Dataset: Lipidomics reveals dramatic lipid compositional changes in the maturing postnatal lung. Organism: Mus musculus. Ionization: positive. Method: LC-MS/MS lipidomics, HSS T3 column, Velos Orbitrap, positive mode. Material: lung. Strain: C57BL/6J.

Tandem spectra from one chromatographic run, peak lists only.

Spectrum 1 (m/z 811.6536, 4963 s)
m/e,relative abundance
184.0256,999
752.6156,470
793.7367,186
753.6428,107
184.9395,70
628.7017,62
751.5870,47
538.4866,44
618.0948,38
794.5314,36
726.6562,23
670.6720,22

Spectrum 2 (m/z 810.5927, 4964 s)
m/e,relative abundance
751.5306,999
184.0131,670
752.5834,267
537.5551,129
627.5084,116
750.5391,107
551.5266,75
792.6226,71
793.6694,47
725.5825,47
669.6719,38
523.5275,33
184.8466,30
628.5475,28

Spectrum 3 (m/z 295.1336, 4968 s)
m/e,relative abundance
277.1653,999
206.9635,910
237.0617,635
235.1790,224
223.1650,194
278.2172,158
238.2179,153
252.2477,135
253.1334,118
209.0724,92
222.2068,82
259.1721,77
236.2692,74
137.0334,69
220.1763,65
221.1479,63
153.0690,62
267.2095,61
181.1152,60
239.2072,60
211.1755,56
165.0567,55
140.0848,50
234.1829,48
124.0329,45
251.2536,43
192.9960,41
217.1020,39

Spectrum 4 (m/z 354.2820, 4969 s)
m/e,relative abundance
103.0217,999
175.0484,668
337.1825,332
336.3125,57
266.9130,32

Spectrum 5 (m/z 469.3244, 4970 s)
m/e,relative abundance
451.2545,999
329.1255,860
452.2619,596
409.1018,383
411.2774,165
330.2085,164
410.1733,151
337.2299,120
395.1421,106
381.2629,93
213.1728,89
283.0799,89
281.1471,88
460.9393,88
433.2671,80
267.1241,76
393.3958,71
412.3318,65
351.2923,62
139.0907,60
357.2765,58
339.2332,57
227.0639,57
415.6634,56
299.2424,56
315.2312,54

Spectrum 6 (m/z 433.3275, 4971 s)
m/e,relative abundance
98.9836,999
210.9485,331
208.9514,242
149.0223,224
320.9176,51
322.9143,43
212.9447,41

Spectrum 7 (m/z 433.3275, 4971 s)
m/e,relative abundance
275.0927,999
320.8594,860
289.0639,771
141.0840,629
322.8821,598
415.2477,276
85.0418,276
307.2162,240
293.2036,236
99.1054,180
416.3282,155
149.0176,153
318.9109,112
210.9326,95
321.8539,91
239.1402,58
375.2437,58
373.3140,45
397.0705,44
208.8533,44
324.0626,39
387.4180,38
359.2971,34
377.1902,31
345.0840,29
369.3814,28
283.2769,27
364.1130,26

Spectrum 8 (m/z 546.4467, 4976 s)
m/e,relative abundance
529.4990,999
447.4446,823
528.3772,765
488.5359,233
486.3450,110
448.4151,91
525.1537,88
487.3324,84
510.3521,73
518.6899,72
384.2425,71
531.1524,69
403.3778,65
241.1484,63
416.3165,61
512.3311,60
286.1592,59
335.1982,57
352.9330,56
511.2842,56
359.3202,56
181.1163,56
253.0634,54
379.4345,52
535.5344,52
490.6802,50
459.3113,50
461.2105,48

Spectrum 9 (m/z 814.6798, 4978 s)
m/e,relative abundance
184.0052,999
796.7191,224
184.9889,110
673.5519,90
771.6010,67
729.5828,34
755.6613,31
756.6071,30
795.9513,29
674.5665,26
772.6323,26
629.5522,25
754.7299,21
797.6946,21

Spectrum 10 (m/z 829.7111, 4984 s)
m/e,relative abundance
183.9739,999
811.7004,319
770.5198,139
829.7012,124
688.6663,88
771.5420,65
812.7452,49
769.5670,48
573.5597,25
185.0712,24
589.4188,23

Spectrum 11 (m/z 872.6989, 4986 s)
m/e,relative abundance
855.8610,999
184.0127,849
599.5066,508
575.4847,495
551.6475,212
573.4994,166
577.5923,118
855.0081,95
601.6027,78
837.8895,74
184.9769,59
627.6572,57
814.5686,46
812.7866,45
731.6381,35
687.7638,31
552.7495,27
856.9497,26
287.2868,25
210.1689,25
629.5716,24
313.3142,24
626.7604,23
549.6450,22
525.4244,21

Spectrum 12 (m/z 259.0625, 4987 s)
m/e,relative abundance
241.0845,999
217.1250,359
242.1765,298
201.1946,266
216.2326,256
203.1724,248
199.1427,237
202.1161,204
175.1047,192
213.0430,148
157.1191,132
224.1759,113
185.1777,105
189.0971,93
194.8202,78
112.0453,69
149.1766,63
159.1251,57
178.2259,57
190.1980,56
133.0953,54
95.1318,53
212.1763,52
198.0789,48
218.2338,47
151.0751,47
197.1536,45
143.0109,44

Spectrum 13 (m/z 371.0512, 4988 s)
m/e,relative abundance
195.0346,999
116.9672,162
355.0674,138
285.0076,129
329.0048,93
310.9942,82
268.9478,76
371.0518,60
353.0410,45
159.0137,25
192.8960,22

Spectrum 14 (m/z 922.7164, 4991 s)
m/e,relative abundance
577.5303,999
905.7810,905
837.7106,797
649.5542,371
625.6578,182
575.5063,178
623.5126,169
601.5562,161
904.7173,138
922.7205,115
576.5895,99
313.3622,66
686.6008,59
863.8398,55
599.5565,54
311.2401,51
838.4619,49
627.6588,40
864.8181,39
573.5873,36
887.8838,35
339.2971,35
621.5166,33
603.4874,30
293.3542,25
295.1866,23
865.8398,23
265.2355,21

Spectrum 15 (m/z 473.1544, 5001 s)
m/e,relative abundance
195.0345,999
237.0814,375
417.2158,232
116.9672,187
361.1542,132
103.0748,115
325.1616,33
267.1170,32
209.0771,25
305.0907,23
167.1533,22
123.0407,22
255.1158,20

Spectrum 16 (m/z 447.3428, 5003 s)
m/e,relative abundance
290.1667,999
141.0677,762
289.1951,730
142.0787,409
308.1880,365
85.1105,250
307.2564,191
99.1203,177
430.3705,100
431.3515,89
432.1253,83
148.9633,72
413.2885,24
150.0425,24
388.3137,21

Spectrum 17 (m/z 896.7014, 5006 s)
m/e,relative abundance
879.7479,999
551.5266,928
184.0167,438
599.6149,432
623.5239,347
575.5468,282
811.6296,162
837.6165,161
878.7883,125
838.6350,117
311.2460,84
597.5913,68
549.5657,64
577.5910,63
601.5989,57
625.4860,54
861.8741,52
836.6671,34
313.3131,33
713.5892,33
550.5485,32
812.4658,32
608.4252,24
880.3964,23
671.4226,22
852.7919,22
628.9016,20

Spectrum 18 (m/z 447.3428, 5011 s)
m/e,relative abundance
289.0600,999
141.0709,670
307.1386,291
99.1152,150
431.0637,62
148.9800,58
429.4900,28

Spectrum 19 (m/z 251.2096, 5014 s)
m/e,relative abundance
154.0836,999
233.1304,539
194.0767,423
191.1993,403
234.1618,305
193.0982,297
179.1138,258
139.0850,222
124.1623,195
192.1403,183
209.0725,181
180.1329,145
153.0949,135
123.1656,123
98.1184,91
215.2350,90
223.1254,75
138.1366,73
152.0848,62
195.0805,60
178.1878,49
141.0738,43
121.1495,42
181.0997,41
187.1468,40
177.0855,39
155.1199,36
175.1434,35

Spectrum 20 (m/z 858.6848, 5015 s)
m/e,relative abundance
184.0168,999
799.6742,259
717.8059,141
840.9341,110
798.6910,97
734.6820,74
602.6104,60
675.5765,52
800.6880,42
504.5360,35
196.2106,33
522.5296,32
823.7432,32
729.5459,31
594.5933,30
689.6469,30
840.0078,28
673.6204,27
665.6469,27
773.5530,27
841.9087,26
796.7349,26
589.5864,24
506.3659,23
742.4945,22
762.5621,21
558.6658,21

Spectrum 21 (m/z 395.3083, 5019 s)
m/e,relative abundance
377.2716,999
335.2126,248
337.2251,196
378.2735,128
336.2773,97
123.1652,80
359.3561,75
351.1490,63
293.2087,61
193.0875,60
265.1176,58
109.0987,51
151.1424,50
137.0756,49
263.1658,48
352.9811,47
317.3264,43
179.1243,42
309.2982,40
237.1560,39
283.2389,38
319.1223,37
291.0705,35
307.1759,34
217.1476,33
281.2016,32
182.1549,32
153.0580,31

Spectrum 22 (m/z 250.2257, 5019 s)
m/e,relative abundance
138.0897,999
193.1740,575
178.1072,494
190.0844,471
153.0953,382
179.1204,343
140.1476,199
233.1489,190
232.1368,145
192.0411,87
208.1642,48
191.0417,44
209.0808,37
152.1424,36
113.1278,33
98.0876,33
218.0948,32
207.1683,24
222.1699,23
111.1262,22
116.0812,21

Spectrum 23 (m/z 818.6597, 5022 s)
m/e,relative abundance
183.9966,999
802.7556,170
185.0327,158
801.6990,140
678.5653,132
776.5026,103
602.5298,98
761.6157,96
520.4815,90
760.6633,83
664.5956,74
522.4760,64
519.4650,61
574.6082,58
521.4890,48
186.0212,42
759.5927,39
689.3948,39
601.5547,37
777.5446,34
784.7258,34
758.8003,26
547.7699,25
497.3207,25
743.4520,22
700.5831,22
523.4113,22
603.4241,20

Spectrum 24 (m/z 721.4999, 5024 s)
m/e,relative abundance
183.9980,999
703.5942,591
597.5844,491
661.5555,359
185.0645,154
663.6376,152
483.4918,138
537.6894,124
580.8568,106
552.6643,102
702.6882,87
704.6450,85
417.3725,82
679.6938,81
343.1748,76
497.5287,73
337.2695,72
645.3971,71
379.2858,66
385.3463,64
675.5431,64
685.6147,61
465.3441,59
692.0966,59
623.7543,58
336.3453,58
595.4285,56
605.3400,55

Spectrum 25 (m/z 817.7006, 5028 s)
m/e,relative abundance
184.0002,999
799.6869,237
184.9270,153
185.9552,62
817.7094,60
758.6049,50
676.6102,44
775.6554,41
677.6205,37
800.7894,33
774.4994,28
757.6549,24

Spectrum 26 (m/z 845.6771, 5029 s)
m/e,relative abundance
183.9516,999
184.9398,203
828.6965,150
827.7488,121
786.6320,63
704.7000,52
810.1207,32
548.5154,26
524.5450,24
785.6146,20

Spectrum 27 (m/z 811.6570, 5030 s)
m/e,relative abundance
184.0477,999
752.5549,513
793.7126,240
753.5605,213
628.5873,69
185.1343,57
751.5554,49
726.6411,41
769.5961,41
794.6135,38
538.6140,36
552.5604,35
618.0901,32
754.4808,24
670.6946,22

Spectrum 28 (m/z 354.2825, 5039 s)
m/e,relative abundance
103.0385,999
175.0489,650
337.1850,284
336.3497,68
266.9555,39

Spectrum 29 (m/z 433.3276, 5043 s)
m/e,relative abundance
98.9836,999
210.9484,304
149.0222,269
208.9517,215
320.9165,63
322.9136,54
433.3279,32
212.9446,32

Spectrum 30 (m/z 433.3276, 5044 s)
m/e,relative abundance
275.1078,999
320.9303,944
141.0724,726
289.1691,720
126.9956,595
322.8603,563
415.2650,301
307.1518,252
293.1772,232
416.2035,185
373.1658,136
149.0881,118
211.0200,93
323.8597,91
322.0122,85
288.2917,83
318.9720,80
208.9251,59
376.1962,43
391.3777,43
392.4539,42
375.2855,40
424.7137,38
397.2086,38
417.3414,36
167.0760,36
286.9052,35
387.2079,31

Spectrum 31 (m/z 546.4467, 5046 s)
m/e,relative abundance
529.4187,999
528.4041,863
447.3870,733
488.3840,245
530.5032,155
537.7061,128
487.3229,114
510.2845,87
489.3512,87
486.2483,83
490.9942,83
503.5394,80
504.6789,67
352.9684,65
470.3570,63
430.3135,62
511.4028,61
455.2723,57
287.1876,55
472.4142,54
500.4045,52
156.1449,51
512.2775,50
302.2679,47
428.4059,46
237.1660,44
461.2722,44
441.2204,43

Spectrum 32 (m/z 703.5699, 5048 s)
m/e,relative abundance
183.9697,999
685.5499,314
365.2367,134
364.1967,122
686.5021,53
339.3409,46
340.2601,32
643.6419,22

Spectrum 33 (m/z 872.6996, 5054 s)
m/e,relative abundance
184.0250,999
855.7299,850
599.5597,353
575.5538,342
551.6740,177
577.5280,112
573.5414,99
601.6436,93
185.1081,82
687.7498,64
837.8195,55
608.5562,44
627.5986,39
549.4938,37
261.1933,29
552.5769,24
287.3228,23
854.1887,23
812.7141,23
313.2756,22
504.4104,22
571.5183,21
210.2272,20

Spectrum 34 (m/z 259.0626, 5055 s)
m/e,relative abundance
241.1270,999
242.1239,517
217.1357,343
202.1592,342
199.1326,254
201.2442,231
216.2049,167
175.1052,154
161.1083,138
163.1831,132
215.2103,111
213.1014,101
227.1848,90
223.1737,83
96.9819,80
139.1495,75
167.1580,71
124.0907,69
156.9445,66
203.0905,65
185.1042,64
158.0200,61
177.0742,56
189.2287,50
123.0745,40
98.0975,37
117.0907,35
60.0881,35

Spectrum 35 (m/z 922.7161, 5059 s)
m/e,relative abundance
837.7029,999
905.8021,977
577.5118,963
649.4903,380
575.5535,221
625.5499,159
623.5505,137
601.5269,134
576.5819,103
904.6532,95
311.2188,91
887.7966,84
313.1935,64
863.0962,64
686.5393,56
293.2653,49
863.7816,47
864.7327,46
663.7089,44
840.7734,40
578.4388,30
627.6477,29
624.4578,28
859.7286,28
339.3203,25
685.5524,25
599.5292,25
603.0667,24

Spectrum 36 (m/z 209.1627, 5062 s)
m/e,relative abundance
152.0303,999
191.0663,987
151.0399,247
192.1368,246
148.9873,241
167.0650,195
153.0572,160
135.0638,97
136.8919,80
181.1605,79
111.0081,79
136.1197,74
166.1301,64
126.1582,51
125.0275,51
163.1377,46
112.0688,42
140.0608,32
99.1271,27
81.0985,24
173.0107,24
124.1580,23
144.9917,22
122.1163,21
162.2003,20

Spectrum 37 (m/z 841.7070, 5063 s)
m/e,relative abundance
756.5417,999
184.0083,784
782.6926,651
823.6874,311
824.7704,107
656.6328,100
658.7137,96
783.6144,93
781.6481,88
496.5034,57
757.5355,53
495.4719,42
185.0414,36
701.6512,32
805.9169,30
764.8756,30
679.5914,30
657.5536,28
709.6248,28
523.3444,28
361.2850,25
586.3019,24
447.2749,23
798.8252,22
807.5659,22

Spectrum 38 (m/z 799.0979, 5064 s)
m/e,relative abundance
755.6439,999
781.6965,937
183.9829,874
739.6257,840
657.7273,640
740.6163,533
756.5991,505
658.6920,444
780.9799,376
738.8629,243
780.2401,227
517.5392,202
543.5995,195
675.5671,191
741.7056,181
551.5379,160
782.6211,129
523.5031,123
511.1645,122
571.6259,113
742.8170,108
525.4638,105
783.4396,105
753.9093,104
549.7903,99
615.7004,98
655.7716,98
414.4875,96

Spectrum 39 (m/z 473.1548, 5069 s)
m/e,relative abundance
195.0345,999
237.0812,377
417.2169,231
361.1535,170
116.9673,167
103.0748,116
267.1190,39
305.0902,30
167.1536,26
181.0802,25
325.1604,22
134.9790,21
100.1116,21

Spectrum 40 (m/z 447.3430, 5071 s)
m/e,relative abundance
289.0372,999
141.0924,634
307.1712,311
85.0742,188
99.1202,170
149.0668,65
430.9390,58
429.3341,28

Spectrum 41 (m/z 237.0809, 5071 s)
m/e,relative abundance
196.0378,999
116.9672,642
195.0346,452
117.9706,302
134.9776,59
178.1207,51
191.0628,28
167.8853,25
92.9563,24
202.1227,24
95.9772,22
159.1994,21
125.9342,21

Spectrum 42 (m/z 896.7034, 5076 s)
m/e,relative abundance
879.7548,999
551.5431,924
183.9872,474
623.5247,460
599.5154,391
837.6970,313
575.5814,312
811.5653,221
597.5051,176
577.5994,121
878.7739,116
838.8185,114
836.7771,91
713.5223,89
549.5198,78
625.5454,59
311.2426,57
313.3567,57
601.5239,55
293.1340,51
552.5828,44
711.8188,43
573.5264,42
861.8220,37
702.5676,37
812.4899,37
600.5344,33
860.7523,30

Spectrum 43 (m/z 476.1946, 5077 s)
m/e,relative abundance
100.1115,999
225.0417,854
221.0823,807
149.0437,712
295.1011,567
299.0603,491
417.8531,471
239.0924,442
281.0489,313
358.8434,219
369.1219,175
299.1517,171
133.0847,169
320.9153,166
122.0196,164
320.8326,158
391.4340,144
266.2736,141
442.4575,140
273.7901,135
207.9336,135
241.0998,134
332.2556,131
435.1777,131
258.9242,131
269.9173,130
159.8562,128
274.9145,114

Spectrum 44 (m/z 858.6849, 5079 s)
m/e,relative abundance
183.9682,999
799.5421,329
840.8145,187
798.6212,102
800.7004,66
602.5557,66
717.9116,60
196.1477,58
675.6388,39
840.1282,37
822.7412,36
184.9567,34
771.6421,28
812.8517,24
574.1427,24
816.2371,22
841.7175,22
673.6229,21
735.8256,21
785.1638,21

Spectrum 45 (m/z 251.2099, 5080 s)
m/e,relative abundance
154.0189,999
233.0836,723
191.0972,548
194.1000,384
234.1724,341
139.0949,280
193.1581,270
179.1823,248
180.1709,177
124.0883,163
192.0851,150
138.1022,147
209.1405,141
205.1533,119
208.0786,118
215.2262,114
175.2058,97
223.0148,82
153.1083,81
140.1128,79
152.1229,78
195.0170,68
210.0674,65
98.0307,60
123.0856,59
113.1392,58
110.0891,42
151.0847,34

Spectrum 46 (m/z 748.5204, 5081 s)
m/e,relative abundance
364.2211,999
385.2947,365
730.5531,230
184.0248,89
607.6331,83
388.2724,45
705.5862,30
731.5394,24
365.1326,23

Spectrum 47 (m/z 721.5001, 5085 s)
m/e,relative abundance
184.0407,999
703.4203,602
597.6436,259
661.4963,254
704.5389,197
537.5553,188
497.4366,166
591.4628,96
685.5045,87
184.9915,87
423.2270,76
663.5817,68
580.7366,62
645.7255,62
561.5276,54
551.6008,53
477.4203,50
633.4580,48
578.5630,46
664.6584,45
690.3314,45
445.4177,45
647.5292,44
466.4779,43
531.9551,41
559.3625,39
313.2425,39
483.5112,37

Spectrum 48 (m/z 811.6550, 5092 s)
m/e,relative abundance
184.0324,999
752.5778,536
793.6814,235
753.5654,178
628.6140,108
751.6340,103
538.4606,58
185.0008,43
617.8790,39
726.6190,33
552.5518,28
627.7593,28
794.6938,27
629.6948,24

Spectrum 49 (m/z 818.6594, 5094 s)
m/e,relative abundance
183.9701,999
800.6348,189
184.9734,120
801.7454,120
601.5797,89
677.6498,85
775.5872,84
519.5306,68
776.5876,58
521.4762,55
759.5343,55
547.6482,54
663.5055,49
573.4894,41
760.6854,41
186.0227,34
783.5648,26
633.7112,22
695.7065,20

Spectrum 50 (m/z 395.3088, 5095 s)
m/e,relative abundance
377.3334,999
335.2061,376
378.3242,198
359.3322,136
349.2890,129
337.2386,102
321.2036,102
333.2185,87
315.9576,85
165.0825,71
379.4297,66
353.1800,65
209.2151,64
296.8625,61
139.1193,61
226.1614,59
283.1999,59
352.2749,59
153.1558,57
293.3091,56
210.9902,54
97.1081,53
179.1549,51
237.9762,49
265.0670,45
112.0294,45
289.0898,43
263.1961,43

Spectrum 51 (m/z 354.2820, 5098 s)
m/e,relative abundance
103.0596,999
175.0382,660
337.1926,338
336.1751,52
266.9915,33
